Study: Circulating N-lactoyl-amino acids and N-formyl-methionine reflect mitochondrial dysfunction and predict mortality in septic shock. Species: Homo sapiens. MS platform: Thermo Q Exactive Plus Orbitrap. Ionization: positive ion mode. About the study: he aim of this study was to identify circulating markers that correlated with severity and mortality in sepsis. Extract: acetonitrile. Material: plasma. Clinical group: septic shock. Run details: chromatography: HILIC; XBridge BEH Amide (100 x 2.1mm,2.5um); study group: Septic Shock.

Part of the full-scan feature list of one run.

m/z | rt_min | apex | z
257.147 | 4.65 | 3.7e6 | 1
145.105 | 4.67 | 4.9e7 | 1
166.084 | 4.67 | 1.2e7 | 1
346.245 | 4.67 | 3.9e6 | 1
320.229 | 4.67 | 2.4e6 | 1
84.081 | 4.67 | 1.8e6 | -
130.086 | 4.69 | 9.9e6 | 1
144.107 | 4.69 | 3.2e6 | -
202.155 | 4.71 | 1.4e7 | 1
203.150 | 4.73 | 1.1e7 | 1
178.086 | 4.73 | 3.6e6 | -
176.139 | 4.73 | 2.9e6 | 1
177.135 | 4.75 | 5.0e6 | 1
182.081 | 4.77 | 9.2e7 | 1
104.109 | 4.77 | 2.1e6 | -
165.055 | 4.79 | 1.8e7 | 1
136.076 | 4.79 | 1.6e7 | 1
123.044 | 4.79 | 5.3e6 | 1
411.049 | 4.79 | 3.0e6 | 1
147.044 | 4.79 | 2.5e6 | 1
91.054 | 4.79 | 1.7e6 | 1
138.055 | 4.83 | 4.0e7 | 1
180.049 | 4.83 | 3.6e6 | 1
246.108 | 4.83 | 1.9e6 | 1
72.081 | 4.84 | 2.6e7 | 1
148.097 | 4.84 | 4.9e6 | 1
387.151 | 4.84 | 2.4e6 | 1
509.176 | 4.84 | 1.5e6 | 1
350.084 | 4.86 | 5.6e6 | 1
445.181 | 4.86 | 3.5e6 | 1
158.067 | 4.86 | 3.3e6 | 1
366.058 | 4.86 | 2.7e6 | 1
119.016 | 4.86 | 1.8e6 | 1
219.145 | 4.86 | 1.7e6 | 1
345.129 | 4.86 | 1.7e6 | 1
160.097 | 4.88 | 7.2e7 | 1
72.081 | 4.88 | 3.8e7 | 1
218.150 | 4.88 | 4.9e6 | 1
148.004 | 4.88 | 2.8e6 | -
243.101 | 4.88 | 2.0e6 | 1
126.022 | 4.90 | 5.9e7 | 1
262.165 | 4.90 | 3.8e6 | 1
212.103 | 4.90 | 2.7e6 | -
171.076 | 4.92 | 4.1e7 | 1
86.096 | 4.92 | 5.4e6 | 1
204.123 | 4.98 | 7.0e8 | 1
207.142 | 4.98 | 6.6e7 | 1
407.239 | 4.98 | 1.1e7 | 1
226.105 | 4.98 | 7.4e6 | 1
85.028 | 4.98 | 6.5e6 | 1
432.270 | 4.98 | 2.7e6 | -
205.121 | 4.98 | 2.0e6 | -
229.155 | 5.00 | 6.4e7 | 1
169.986 | 5.00 | 1.8e6 | -
141.066 | 5.02 | 4.7e6 | -
138.053 | 5.02 | 2.5e6 | -
130.086 | 5.04 | 7.2e6 | 1
212.103 | 5.04 | 4.8e6 | 1
267.120 | 5.04 | 3.4e6 | 1
204.030 | 5.04 | 3.2e6 | 1
137.071 | 5.04 | 3.2e6 | 1
211.069 | 5.04 | 2.8e6 | -
219.027 | 5.04 | 2.0e6 | -
116.071 | 5.06 | 6.0e8 | 1
117.074 | 5.06 | 3.5e7 | 1
205.068 | 5.06 | 1.3e7 | 1
70.065 | 5.06 | 1.2e7 | 1
241.155 | 5.06 | 6.0e6 | 1
148.004 | 5.06 | 4.8e6 | -
199.069 | 5.06 | 3.0e6 | -
182.048 | 5.08 | 6.4e6 | 1
173.092 | 5.08 | 4.4e6 | 1
203.053 | 5.10 | 1.2e8 | 1
209.073 | 5.10 | 5.5e7 | 1
186.112 | 5.10 | 1.6e7 | 1
182.081 | 5.10 | 7.0e6 | 1
244.079 | 5.10 | 6.2e6 | 1
208.069 | 5.10 | 3.5e6 | -
116.066 | 5.10 | 3.2e6 | -
250.099 | 5.10 | 3.0e6 | -
383.116 | 5.10 | 1.8e6 | 1
389.136 | 5.10 | 1.6e6 | 1
282.120 | 5.12 | 1.5e7 | 1
261.088 | 5.12 | 2.5e6 | -
239.106 | 5.12 | 2.0e6 | -
368.127 | 5.14 | 6.1e7 | 1
141.066 | 5.14 | 5.0e7 | 1
268.154 | 5.14 | 4.3e7 | 1
248.149 | 5.14 | 2.8e7 | 1
324.138 | 5.14 | 8.3e6 | 1
390.109 | 5.14 | 3.3e6 | 1
198.088 | 5.14 | 2.8e6 | 1
164.074 | 5.16 | 1.1e7 | 1
157.061 | 5.16 | 8.9e6 | 1
204.134 | 5.16 | 8.0e6 | 1
188.128 | 5.16 | 6.8e6 | 1
198.097 | 5.17 | 1.1e7 | 1
204.118 | 5.17 | 5.1e6 | -
180.087 | 5.17 | 4.7e6 | 1
312.111 | 5.17 | 3.8e6 | -
186.107 | 5.17 | 2.3e6 | -
241.070 | 5.17 | 2.0e6 | 2
318.131 | 5.17 | 1.6e6 | -
247.093 | 5.19 | 2.8e7 | 1
104.071 | 5.19 | 2.7e7 | 1
414.054 | 5.19 | 2.1e7 | 1
555.053 | 5.19 | 2.6e6 | 1
436.035 | 5.19 | 1.9e6 | 1
370.064 | 5.19 | 1.6e6 | 1
254.088 | 5.21 | 1.6e6 | 1
230.096 | 5.23 | 5.6e6 | 1
146.092 | 5.23 | 5.0e6 | 1
132.066 | 5.23 | 2.4e6 | 1
254.123 | 5.23 | 2.2e6 | 1
286.120 | 5.23 | 2.1e6 | -
402.054 | 5.23 | 2.1e6 | 1
277.089 | 5.23 | 1.9e6 | -
162.112 | 5.25 | 6.9e6 | 1
106.086 | 5.25 | 5.4e6 | 1
263.074 | 5.25 | 3.3e6 | -
344.134 | 5.25 | 2.7e6 | 1
252.078 | 5.25 | 2.4e6 | 1
164.092 | 5.25 | 1.9e6 | -
280.139 | 5.27 | 6.1e6 | 1
131.118 | 5.27 | 5.1e6 | 1
286.159 | 5.27 | 2.7e6 | -
127.050 | 5.27 | 1.6e6 | -
302.121 | 5.27 | 1.6e6 | -
169.036 | 5.29 | 1.3e7 | 1
114.091 | 5.29 | 1.8e6 | 1
122.081 | 5.31 | 3.4e8 | 1
104.071 | 5.31 | 2.5e7 | -
123.084 | 5.31 | 1.5e7 | 1
346.222 | 5.33 | 5.1e6 | 1
555.053 | 5.35 | 5.1e7 | 1
344.207 | 5.35 | 5.2e6 | 1
148.043 | 5.35 | 2.7e6 | -
407.221 | 5.35 | 2.0e6 | -
90.055 | 5.35 | 1.8e6 | -
593.009 | 5.37 | 5.9e6 | 1
166.086 | 5.37 | 2.5e6 | 1
179.982 | 5.41 | 1.8e6 | -
316.920 | 5.45 | 2.4e6 | 1
218.943 | 5.45 | 2.0e6 | -
136.940 | 5.47 | 2.8e8 | 1
234.917 | 5.47 | 1.3e8 | 1
332.894 | 5.47 | 1.0e8 | 1
176.875 | 5.47 | 7.0e7 | 1
430.871 | 5.47 | 2.0e7 | 1
528.848 | 5.47 | 1.6e7 | 1
290.884 | 5.47 | 1.3e7 | 1
626.825 | 5.47 | 1.0e7 | 1
372.829 | 5.47 | 7.5e6 | 1
470.806 | 5.47 | 3.8e6 | 1
336.890 | 5.47 | 3.0e6 | 1
192.907 | 5.47 | 2.8e6 | -
666.760 | 5.47 | 2.5e6 | 1
724.802 | 5.47 | 2.4e6 | 1
274.852 | 5.47 | 2.1e6 | 1
238.913 | 5.47 | 2.0e6 | 1
568.783 | 5.47 | 1.8e6 | 1
764.737 | 5.47 | 1.7e6 | 1
140.936 | 5.47 | 1.7e6 | -
530.827 | 5.47 | 1.6e6 | 1
94.930 | 5.49 | 3.0e7 | -
137.943 | 5.49 | 5.7e6 | 1
96.928 | 5.49 | 4.7e6 | -
119.925 | 5.49 | 3.8e6 | -
165.966 | 5.49 | 2.4e6 | -
334.874 | 5.49 | 1.7e6 | 1
658.862 | 5.50 | 2.3e6 | -
560.885 | 5.50 | 2.1e6 | -
93.065 | 5.52 | 2.0e7 | -
364.931 | 5.52 | 7.7e6 | 1
266.954 | 5.52 | 7.3e6 | -
90.055 | 5.52 | 6.5e6 | 1
361.920 | 5.52 | 4.1e6 | -
263.944 | 5.52 | 3.4e6 | -
462.908 | 5.52 | 1.9e6 | -
132.066 | 5.52 | 1.7e6 | -
165.967 | 5.54 | 2.1e7 | 1
170.975 | 5.54 | 6.1e6 | -
298.990 | 5.54 | 2.1e6 | -
295.980 | 5.54 | 1.7e6 | -
170.033 | 5.56 | 1.5e8 | 1
132.077 | 5.56 | 1.4e8 | 1
207.989 | 5.56 | 6.0e7 | 1
152.022 | 5.56 | 9.8e6 | 1
173.051 | 5.56 | 7.6e6 | 1
305.965 | 5.56 | 7.3e6 | 1
135.096 | 5.56 | 7.2e6 | 1
377.014 | 5.56 | 6.1e6 | -
246.004 | 5.56 | 5.7e6 | 1
338.002 | 5.56 | 3.6e6 | -
211.007 | 5.56 | 3.0e6 | -
245.944 | 5.56 | 2.8e6 | -
403.942 | 5.56 | 1.8e6 | -
171.030 | 5.56 | 1.6e6 | -
343.981 | 5.56 | 1.6e6 | -
334.992 | 5.56 | 1.5e6 | -
